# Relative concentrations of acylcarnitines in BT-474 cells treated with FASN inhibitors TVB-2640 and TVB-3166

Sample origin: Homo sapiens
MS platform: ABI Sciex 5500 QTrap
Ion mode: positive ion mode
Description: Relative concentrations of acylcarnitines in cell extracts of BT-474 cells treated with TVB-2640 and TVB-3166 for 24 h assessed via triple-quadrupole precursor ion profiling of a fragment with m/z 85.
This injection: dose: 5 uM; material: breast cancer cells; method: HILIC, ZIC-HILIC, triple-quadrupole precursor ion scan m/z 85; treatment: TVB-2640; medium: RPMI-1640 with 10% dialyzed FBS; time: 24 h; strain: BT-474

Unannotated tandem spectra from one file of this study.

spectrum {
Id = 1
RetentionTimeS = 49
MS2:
1) (186.3) 33
2) (192.7) 33
3) (195.3) 17
4) (197.2) 17
5) (198.4) 17
6) (201.0) 17
7) (202.0) 17
8) (208.0) 50
9) (210.2) 17
10) (211.0) 17
11) (211.2) 50
12) (211.6) 33
13) (214.1) 17
14) (215.8) 67
15) (217.0) 33
16) (221.8) 17
17) (223.1) 17
18) (226.9) 17
19) (227.1) 17
20) (228.2) 67
21) (232.2) 17
22) (236.4) 17
23) (239.0) 50
24) (248.1) 33
25) (253.1) 100
26) (263.2) 33
27) (272.2) 33
28) (280.4) 33
29) (297.1) 33
30) (300.1) 33
31) (306.1) 33
32) (313.0) 33
33) (324.4) 33
34) (328.7) 33
35) (366.2) 33
36) (376.0) 33
}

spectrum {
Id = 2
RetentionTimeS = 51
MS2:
1) (186.1) 25
2) (187.2) 12
3) (189.8) 25
4) (191.2) 12
5) (192.7) 25
6) (194.2) 12
7) (195.2) 12
8) (196.1) 12
9) (197.9) 12
10) (198.4) 25
11) (199.2) 12
12) (200.9) 38
13) (201.2) 12
14) (202.0) 25
15) (208.3) 38
16) (211.1) 100
17) (223.4) 38
18) (257.3) 38
19) (258.2) 25
20) (272.0) 38
21) (278.4) 25
22) (283.4) 25
23) (284.1) 25
24) (284.3) 25
25) (292.8) 25
26) (298.2) 38
27) (299.4) 75
28) (309.4) 25
29) (328.6) 25
30) (330.0) 25
31) (341.0) 25
32) (358.3) 62
33) (367.1) 25
34) (370.5) 25
35) (378.6) 25
36) (419.1) 38
}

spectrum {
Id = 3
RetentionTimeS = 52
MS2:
1) (190.0) 25
2) (196.4) 25
3) (197.4) 50
4) (200.2) 75
5) (202.4) 50
6) (202.9) 25
7) (206.7) 25
8) (207.9) 75
9) (210.4) 50
10) (216.8) 25
11) (225.1) 50
12) (225.3) 25
13) (229.1) 25
14) (229.5) 50
15) (242.4) 50
16) (244.9) 50
17) (247.9) 75
18) (248.2) 50
19) (255.0) 50
20) (255.7) 25
21) (258.2) 25
22) (263.1) 75
23) (266.1) 50
24) (269.2) 25
25) (275.1) 75
26) (280.1) 50
27) (280.4) 100
28) (281.3) 50
29) (292.0) 50
30) (305.0) 50
31) (306.5) 100
32) (338.1) 75
33) (350.5) 50
34) (357.7) 75
35) (399.6) 50
36) (416.2) 50
}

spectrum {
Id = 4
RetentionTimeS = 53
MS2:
1) (187.0) 50
2) (193.8) 75
3) (195.1) 50
4) (196.2) 50
5) (198.1) 25
6) (199.0) 50
7) (202.5) 50
8) (203.5) 100
9) (204.3) 50
10) (205.1) 50
11) (213.0) 50
12) (213.2) 50
13) (217.9) 25
14) (223.0) 50
15) (224.1) 50
16) (227.1) 75
17) (241.3) 50
18) (247.0) 25
19) (253.3) 25
20) (253.9) 50
21) (257.1) 25
22) (260.2) 50
23) (263.1) 75
24) (263.3) 50
25) (263.5) 25
26) (273.4) 75
27) (275.3) 50
28) (281.2) 50
29) (288.1) 75
30) (288.5) 75
31) (300.9) 100
32) (306.4) 50
33) (347.1) 50
34) (382.4) 50
35) (401.0) 50
36) (416.4) 50
}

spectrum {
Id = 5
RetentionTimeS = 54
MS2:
1) (186.0) 40
2) (188.8) 20
3) (189.6) 40
4) (194.2) 20
5) (196.0) 40
6) (197.6) 40
7) (201.6) 40
8) (202.1) 20
9) (205.2) 60
10) (213.0) 20
11) (215.1) 60
12) (222.8) 60
13) (223.1) 20
14) (228.6) 40
15) (231.1) 20
16) (237.5) 40
17) (238.9) 20
18) (239.2) 100
19) (240.1) 40
20) (241.0) 40
21) (241.5) 60
22) (251.1) 20
23) (255.1) 80
24) (258.2) 40
25) (266.4) 40
26) (276.6) 60
27) (289.5) 60
28) (293.2) 60
29) (295.5) 40
30) (311.2) 60
31) (321.8) 40
32) (325.5) 60
33) (349.5) 60
34) (355.4) 60
35) (399.1) 60
36) (416.2) 40
}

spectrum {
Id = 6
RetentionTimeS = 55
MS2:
1) (189.2) 50
2) (189.4) 50
3) (197.4) 75
4) (208.4) 75
5) (212.0) 25
6) (212.9) 75
7) (213.4) 50
8) (214.4) 50
9) (218.2) 50
10) (225.4) 75
11) (226.4) 25
12) (228.0) 100
13) (230.8) 100
14) (240.8) 25
15) (242.3) 25
16) (244.1) 25
17) (246.9) 25
18) (257.3) 50
19) (258.9) 25
20) (263.3) 50
21) (266.2) 50
22) (269.4) 50
23) (271.1) 75
24) (272.7) 50
25) (273.9) 50
26) (280.0) 75
27) (283.1) 50
28) (290.9) 50
29) (293.0) 50
30) (327.1) 50
31) (338.3) 75
32) (352.1) 50
33) (358.0) 50
34) (419.2) 50
35) (419.4) 50
36) (425.1) 50
}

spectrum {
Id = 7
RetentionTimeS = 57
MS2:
1) (185.9) 33
2) (187.4) 33
3) (189.0) 67
4) (194.7) 100
5) (194.9) 67
6) (196.4) 100
7) (202.8) 33
8) (211.1) 100
9) (213.1) 67
10) (213.3) 100
11) (213.5) 67
12) (216.2) 67
13) (226.3) 100
14) (229.0) 67
15) (234.5) 67
16) (239.3) 67
17) (242.4) 67
18) (246.9) 67
19) (248.3) 67
20) (251.1) 67
21) (255.8) 67
22) (271.4) 67
23) (273.2) 100
24) (281.3) 67
25) (290.4) 67
26) (292.0) 67
27) (308.2) 67
28) (309.1) 67
29) (325.3) 67
30) (338.4) 67
31) (338.6) 100
32) (339.3) 67
33) (343.4) 67
34) (350.6) 67
35) (407.4) 67
36) (419.3) 67
}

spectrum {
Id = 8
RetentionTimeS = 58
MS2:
1) (186.8) 25
2) (189.4) 50
3) (193.9) 25
4) (195.8) 25
5) (196.4) 25
6) (201.4) 25
7) (202.2) 25
8) (203.2) 25
9) (208.5) 25
10) (209.2) 25
11) (210.1) 25
12) (211.4) 25
13) (211.8) 25
14) (213.4) 50
15) (216.3) 25
16) (216.8) 50
17) (217.2) 25
18) (227.5) 25
19) (228.0) 50
20) (229.1) 25
21) (239.9) 25
22) (241.3) 25
23) (244.2) 50
24) (250.5) 25
25) (254.5) 75
26) (256.3) 100
27) (257.3) 25
28) (258.7) 50
29) (280.0) 100
30) (289.7) 50
31) (303.1) 50
32) (309.8) 50
33) (316.3) 50
34) (380.3) 50
35) (400.1) 50
36) (419.6) 75
}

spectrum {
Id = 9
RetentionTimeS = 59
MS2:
1) (186.3) 75
2) (188.2) 25
3) (189.1) 50
4) (192.3) 50
5) (193.8) 25
6) (197.3) 25
7) (199.0) 100
8) (199.4) 25
9) (201.3) 50
10) (204.0) 50
11) (207.9) 50
12) (208.1) 50
13) (209.4) 50
14) (213.1) 75
15) (216.1) 25
16) (224.9) 25
17) (226.9) 50
18) (234.3) 50
19) (239.4) 75
20) (243.9) 50
21) (252.7) 50
22) (255.3) 75
23) (265.3) 50
24) (274.2) 100
25) (274.5) 50
26) (287.5) 50
27) (288.5) 50
28) (295.1) 50
29) (317.1) 50
30) (329.3) 50
31) (336.4) 50
32) (339.7) 50
33) (343.0) 50
34) (406.9) 50
35) (417.5) 100
36) (419.2) 75
}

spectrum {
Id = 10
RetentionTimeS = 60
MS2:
1) (187.2) 40
2) (188.2) 40
3) (192.9) 40
4) (194.3) 80
5) (197.5) 40
6) (202.3) 40
7) (203.8) 40
8) (215.0) 40
9) (215.9) 80
10) (217.2) 40
11) (227.9) 100
12) (228.1) 40
13) (229.3) 40
14) (231.5) 40
15) (243.2) 60
16) (246.0) 40
17) (258.4) 60
18) (263.6) 80
19) (265.1) 80
20) (278.4) 40
21) (280.0) 40
22) (285.3) 60
23) (289.8) 40
24) (290.0) 40
25) (325.0) 40
26) (334.0) 40
27) (339.5) 60
28) (364.2) 40
29) (395.3) 60
30) (397.1) 40
31) (398.6) 40
32) (398.9) 40
33) (410.5) 40
34) (417.1) 40
35) (419.4) 40
36) (420.1) 80
}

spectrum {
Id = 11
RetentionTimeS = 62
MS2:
1) (193.9) 50
2) (194.4) 50
3) (196.0) 50
4) (196.3) 25
5) (201.0) 25
6) (201.2) 25
7) (202.3) 25
8) (202.8) 75
9) (205.1) 25
10) (223.6) 50
11) (225.9) 50
12) (227.2) 75
13) (228.2) 50
14) (233.4) 50
15) (238.9) 50
16) (239.2) 100
17) (239.4) 75
18) (244.1) 75
19) (246.3) 50
20) (246.7) 50
21) (252.9) 50
22) (254.8) 50
23) (257.4) 50
24) (263.2) 50
25) (267.4) 50
26) (270.7) 50
27) (280.0) 75
28) (280.3) 50
29) (286.8) 75
30) (296.0) 50
31) (317.1) 75
32) (326.2) 50
33) (338.8) 50
34) (339.0) 50
35) (367.6) 50
36) (393.1) 50
}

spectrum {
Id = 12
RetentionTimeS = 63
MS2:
1) (186.5) 33
2) (188.6) 33
3) (192.7) 100
4) (192.9) 67
5) (197.5) 67
6) (201.1) 67
7) (202.5) 100
8) (211.3) 100
9) (213.1) 67
10) (227.8) 67
11) (228.2) 67
12) (236.4) 67
13) (241.1) 67
14) (248.9) 67
15) (255.4) 67
16) (256.1) 67
17) (256.5) 67
18) (259.7) 67
19) (263.0) 67
20) (280.0) 100
21) (280.9) 100
22) (282.6) 67
23) (290.2) 67
24) (300.3) 67
25) (300.5) 100
26) (302.4) 67
27) (311.1) 67
28) (314.6) 100
29) (315.0) 67
30) (331.0) 67
31) (339.4) 67
32) (342.3) 100
33) (355.7) 67
34) (383.8) 67
35) (402.3) 67
36) (429.7) 67
}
